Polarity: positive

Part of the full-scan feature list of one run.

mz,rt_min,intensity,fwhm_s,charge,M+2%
284.901,14.28,2.8e1,7,-,-
110.023,14.28,1.7e1,6,-,-
715.118,14.28,7.1e0,5,-,-
138.981,14.29,1.4e1,8,-,-
384.175,14.29,1.2e1,3,-,-
454.409,14.29,1.0e1,6,-,-
241.879,14.30,1.5e1,5,-,-
620.558,14.30,9.3e0,7,-,-
576.513,14.30,7.1e0,5,-,-
110.019,14.31,1.7e1,7,-,-
861.406,14.31,1.5e1,10,-,-
550.380,14.31,1.2e1,4,-,-
478.397,14.31,1.1e1,7,-,-
399.299,14.31,1.0e1,5,-,-
154.987,14.31,9.1e0,4,-,-
518.426,14.31,7.2e0,6,-,-
571.419,14.32,5.1e0,8,-,-
223.984,14.33,2.0e1,3,-,-
443.312,14.33,1.6e1,3,-,-
356.268,14.33,9.1e0,4,-,-
102.512,14.33,5.1e0,4,-,-
182.962,14.34,3.2e1,5,-,-
897.328,14.34,1.1e1,4,-,-
578.515,14.34,1.1e1,5,-,-
355.267,14.35,1.8e1,5,-,-
592.536,14.35,1.7e1,7,-,-
476.383,14.35,8.1e0,5,-,-
610.562,14.35,8.1e0,5,-,-
576.513,14.35,7.1e0,5,-,-
100.960,14.36,1.2e1,4,-,-
927.143,14.36,1.0e1,6,-,-
113.523,14.36,6.1e0,4,-,-
562.512,14.36,6.1e0,4,-,-
115.968,14.37,3.0e1,15,-,-
506.444,14.37,8.1e0,3,-,-
508.466,14.37,6.1e0,3,-,-
124.964,14.37,5.1e0,5,-,-
840.431,14.38,1.9e1,17,-,-
101.512,14.38,1.4e1,6,-,-
638.605,14.38,9.1e0,8,-,-
450.385,14.38,7.1e0,3,-,-
113.967,14.38,1.7e1,5,-,-
454.400,14.38,1.0e1,4,-,-
480.426,14.38,1.0e1,7,-,-
377.316,14.38,6.1e0,5,-,-
114.076,14.38,5.1e0,3,-,-
245.872,14.39,2.5e1,6,-,-
286.893,14.39,1.3e1,4,-,-
895.350,14.40,2.5e1,3,-,-
897.342,14.40,1.5e1,6,-,-
606.554,14.40,1.2e1,6,-,-
456.421,14.40,6.1e0,5,-,-
506.433,14.41,1.3e1,3,-,-
145.953,14.42,2.5e1,5,-,-
422.361,14.42,2.2e1,7,-,-
378.334,14.42,1.1e1,4,-,-
590.530,14.42,1.1e1,6,-,-
137.971,14.42,8.1e0,4,-,-
284.896,14.43,2.7e1,5,-,-
534.460,14.43,8.5e0,4,-,-
400.274,14.43,8.1e0,5,-,-
609.570,14.43,6.1e0,4,-,-
715.145,14.43,1.2e1,15,-,-
114.023,14.43,1.1e1,5,-,-
862.422,14.43,1.0e1,4,-,-
103.965,14.43,5.1e0,6,-,-
399.294,14.45,2.5e1,6,-,-
286.898,14.45,1.3e1,6,-,-
113.019,14.46,4.1e1,36,-,-
674.609,14.46,9.4e0,4,-,-
532.454,14.46,9.1e0,3,-,-
547.464,14.46,5.1e0,5,-,-
501.288,14.46,5.1e0,3,-,-
140.996,14.47,5.0e1,33,-,-
840.411,14.47,1.9e1,5,-,-
110.022,14.47,1.6e1,12,-,-
141.955,14.47,1.5e1,5,-,-
452.396,14.47,1.4e1,3,-,-
632.562,14.47,1.3e1,2,-,-
112.105,14.47,5.1e0,4,-,-
182.966,14.48,3.2e1,5,-,-
245.877,14.48,2.6e1,3,-,-
114.018,14.48,8.1e0,5,-,-
595.554,14.48,7.1e0,2,-,-
861.396,14.49,1.9e1,9,-,-
700.613,14.49,5.1e0,4,-,-
564.518,14.50,1.6e1,4,-,-
338.327,14.50,1.2e1,5,-,-
566.514,14.50,1.1e1,6,-,-
538.494,14.51,9.1e0,5,-,-
662.606,14.51,8.1e0,5,-,-
139.020,14.51,5.1e0,3,-,-
137.966,14.53,1.0e1,6,-,-
161.974,14.53,7.1e0,3,-,-
110.018,14.54,9.7e0,6,-,-
600.491,14.54,8.1e0,5,-,-
494.753,14.54,6.1e0,4,-,-
580.528,14.54,1.7e1,5,-,-
522.452,14.54,1.3e1,4,-,-
101.511,14.54,1.3e1,8,-,-
562.513,14.54,1.0e1,5,-,-
544.453,14.54,5.1e0,3,-,-
338.321,14.55,1.1e1,3,-,-
928.170,14.55,7.1e0,5,-,-
716.458,14.55,6.1e0,4,-,-
575.491,14.55,6.1e0,4,-,-
182.962,14.56,3.1e1,5,-,-
492.430,14.56,1.3e1,7,-,-
592.540,14.56,1.2e1,4,-,-
634.567,14.57,1.2e1,3,-,-
660.581,14.57,9.6e0,8,-,-
521.477,14.57,7.1e0,5,-,-
145.955,14.58,2.6e1,7,-,-
552.509,14.58,1.9e1,5,-,-
582.539,14.58,1.2e1,4,-,-
113.968,14.58,1.0e1,6,-,-
140.997,14.59,4.3e1,9,-,-
505.227,14.59,1.9e1,5,-,-
117.962,14.60,1.1e1,3,-,-
393.795,14.60,6.1e0,8,-,-
511.460,14.60,4.9e0,5,-,-
841.429,14.60,1.3e1,5,-,-
480.421,14.61,1.9e1,7,-,-
536.476,14.61,1.2e1,4,-,-
648.591,14.61,1.0e1,6,-,-
637.616,14.61,9.1e0,5,-,-
665.633,14.61,8.1e0,3,-,-
589.486,14.61,8.1e0,3,-,-
391.268,14.61,6.2e0,5,-,-
244.879,14.62,1.4e1,3,-,-
270.093,14.62,1.4e1,3,-,-
158.963,14.62,1.4e1,4,-,-
895.351,14.63,3.1e1,8,-,-
145.958,14.63,2.9e1,4,-,-
588.506,14.63,8.1e0,5,-,-
186.979,14.64,3.4e1,5,-,-
539.152,14.64,1.4e1,4,-,-
636.576,14.64,1.2e1,5,-,-
102.128,14.64,8.3e0,5,-,-
178.991,14.64,7.8e0,6,-,-
635.578,14.64,7.1e0,6,-,-
102.133,14.65,1.2e1,13,-,-
504.413,14.65,7.1e0,3,-,-
128.951,14.65,4.6e0,4,-,-
550.469,14.65,1.2e1,7,-,-
674.617,14.65,9.1e0,3,-,-
560.452,14.65,8.1e0,3,-,-
542.512,14.66,1.4e1,3,-,-
654.540,14.66,6.1e0,3,-,-
896.335,14.67,1.5e1,4,-,-
566.534,14.67,1.4e1,7,-,-
520.453,14.67,1.3e1,8,-,-
137.973,14.67,1.2e1,5,-,-
548.472,14.67,1.0e1,5,-,-
286.901,14.68,1.8e1,6,-,-
101.514,14.68,1.4e1,3,-,-
660.592,14.68,1.1e1,3,-,-
602.503,14.68,1.0e1,4,-,-
637.558,14.68,8.1e0,3,-,-
644.530,14.68,8.1e0,5,-,-
714.659,14.68,5.1e0,6,-,-
538.491,14.69,2.1e1,4,-,-
490.405,14.69,1.0e1,6,-,-
633.557,14.69,9.1e0,5,-,-
839.412,14.70,3.5e1,5,-,-
100.016,14.70,3.0e1,13,-,-
522.486,14.70,1.7e1,3,-,-
540.517,14.70,1.2e1,3,-,-
622.586,14.71,2.1e1,7,-,-
560.475,14.71,1.4e1,2,-,-
113.968,14.71,1.1e1,2,-,-
125.975,14.71,9.1e0,3,-,-
501.321,14.71,9.1e0,4,-,-
114.016,14.71,8.1e0,3,-,-
284.904,14.71,3.6e1,16,-,-
165.989,14.71,1.9e1,6,-,-
466.406,14.71,1.3e1,3,-,-
182.960,14.72,3.1e1,5,-,-
313.258,14.72,1.5e1,2,-,-
453.749,14.72,1.2e1,4,-,-
464.396,14.72,1.0e1,3,-,-
661.597,14.72,8.1e0,6,-,-
115.971,14.73,2.8e1,7,-,-
145.957,14.73,2.8e1,5,-,-
731.377,14.73,2.6e1,9,-,-
142.991,14.73,2.5e1,13,-,-
590.532,14.73,1.5e1,7,-,-
636.597,14.73,1.5e1,3,-,-
548.488,14.73,1.2e1,5,-,-
623.581,14.73,8.1e0,4,-,-
576.500,14.74,1.5e1,9,-,-
110.020,14.74,1.4e1,5,-,-
101.510,14.74,1.3e1,4,-,-
657.559,14.74,7.1e0,4,-,-
492.430,14.75,1.3e1,5,-,-
532.423,14.75,1.2e1,5,-,-
841.437,14.75,1.1e1,4,-,-
413.257,14.76,1.7e1,4,-,-
524.477,14.76,1.6e1,8,-,-
700.599,14.76,8.8e0,5,-,-
